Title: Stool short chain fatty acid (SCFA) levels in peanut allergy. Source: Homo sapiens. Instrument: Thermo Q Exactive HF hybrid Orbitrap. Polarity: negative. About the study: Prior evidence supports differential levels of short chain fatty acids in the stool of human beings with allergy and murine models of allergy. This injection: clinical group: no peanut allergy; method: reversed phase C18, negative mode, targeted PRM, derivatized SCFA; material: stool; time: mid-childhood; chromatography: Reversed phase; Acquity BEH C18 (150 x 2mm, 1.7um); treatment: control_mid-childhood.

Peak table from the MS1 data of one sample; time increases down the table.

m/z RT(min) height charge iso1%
377.8672 8.37 5.9e3 - -
295.9053 8.37 5.5e3 - -
309.8701 8.38 7.7e3 - -
234.9340 8.38 4.8e3 - -
151.0391 8.38 7.9e3 - -
411.8938 8.38 6.1e3 - -
355.1223 8.38 4.8e3 - -
389.8918 8.39 5.7e3 - -
259.1187 8.39 4.9e3 - -
358.1414 8.40 1.3e4 - -
207.0658 8.40 1.2e4 - -
366.8749 8.40 5.5e3 - -
360.8580 8.40 5.1e3 - -
219.8451 8.40 4.7e3 - -
261.0591 8.40 9.4e3 - -
425.1256 8.40 7.6e3 - -
171.8312 8.40 6.1e3 - -
248.8869 8.40 5.8e3 - -
271.1189 8.40 4.8e3 - -
257.1395 8.41 1.2e4 - -
273.9184 8.41 1.0e4 - -
294.9855 8.41 8.8e3 - -
210.9831 8.41 5.9e3 - -
273.1345 8.41 5.8e3 - -
316.1977 8.41 5.1e3 - -
185.0424 8.41 4.9e3 - -
314.9241 8.41 4.6e3 - -
229.1078 8.42 9.8e3 - -
222.9059 8.42 5.7e3 - -
224.8827 8.42 5.4e3 - -
325.1116 8.43 8.6e3 - -
341.1065 8.43 1.0e4 - -
288.9005 8.43 7.1e3 - -
385.9761 8.44 1.1e4 - -
171.8310 8.44 6.6e3 - -
385.1329 8.44 4.8e3 - -
259.1551 8.44 1.1e4 - -
325.9011 8.44 1.0e4 - -
234.1579 8.44 6.4e3 - -
229.0715 8.44 5.7e3 - -
316.8874 8.44 5.0e3 - -
181.9312 8.44 4.7e3 - -
267.9087 8.44 8.6e3 - -
295.8818 8.44 5.1e3 - -
212.0196 8.44 5.0e3 - -
219.8451 8.44 4.8e3 - -
199.8991 8.45 1.3e4 - -
338.0996 8.45 1.1e4 - -
237.8973 8.45 6.9e3 - -
351.9010 8.45 5.9e3 - -
322.8931 8.45 4.7e3 - -
166.9258 8.46 7.7e3 - -
339.1272 8.46 6.3e3 - -
238.0467 8.46 5.0e3 - -
205.0114 8.46 4.7e3 - -
257.8191 8.46 9.6e3 - -
417.1168 8.47 1.9e4 - -
241.8823 8.47 1.5e4 - -
171.8311 8.47 7.6e3 - -
180.9287 8.47 7.5e3 - -
243.1600 8.47 6.5e3 - -
266.9101 8.47 5.8e3 - -
267.8869 8.47 5.3e3 - -
187.8881 8.47 4.7e3 - -
213.1128 8.47 4.6e3 - -
345.1709 8.48 4.7e3 - -
239.9348 8.48 5.0e3 - -
228.0956 8.48 4.9e3 - -
371.1172 8.48 4.8e3 - -
236.9362 8.48 4.6e3 - -
411.1462 8.49 1.8e4 - -
459.2861 8.49 1.0e4 - -
174.9156 8.49 5.2e3 - -
367.9066 8.49 4.6e3 - -
353.1430 8.50 1.2e4 - -
235.9903 8.50 9.1e3 - -
187.8729 8.50 6.7e3 - -
180.8121 8.50 5.2e3 - -
210.9832 8.50 5.2e3 - -
479.1335 8.50 4.9e3 - -
450.1674 8.50 1.8e4 - -
433.8368 8.50 5.7e3 - -
391.1766 8.50 5.7e3 - -
352.0788 8.50 5.3e3 - -
384.8846 8.50 4.7e3 - -
171.8309 8.50 5.8e3 - -
414.0921 8.51 1.7e4 - -
309.8796 8.51 1.1e4 - -
396.9897 8.51 8.6e3 - -
398.9875 8.51 5.7e3 - -
436.0741 8.51 5.0e3 - -
310.8622 8.51 4.8e3 - -
273.9234 8.51 6.3e3 - -
179.9020 8.51 6.0e3 - -
179.0342 8.51 5.3e3 - -
356.1621 8.51 5.1e3 - -
277.9065 8.51 5.0e3 - -
242.8747 8.52 7.3e3 - -
248.8870 8.52 4.6e3 - -
174.9966 8.52 1.2e4 - -
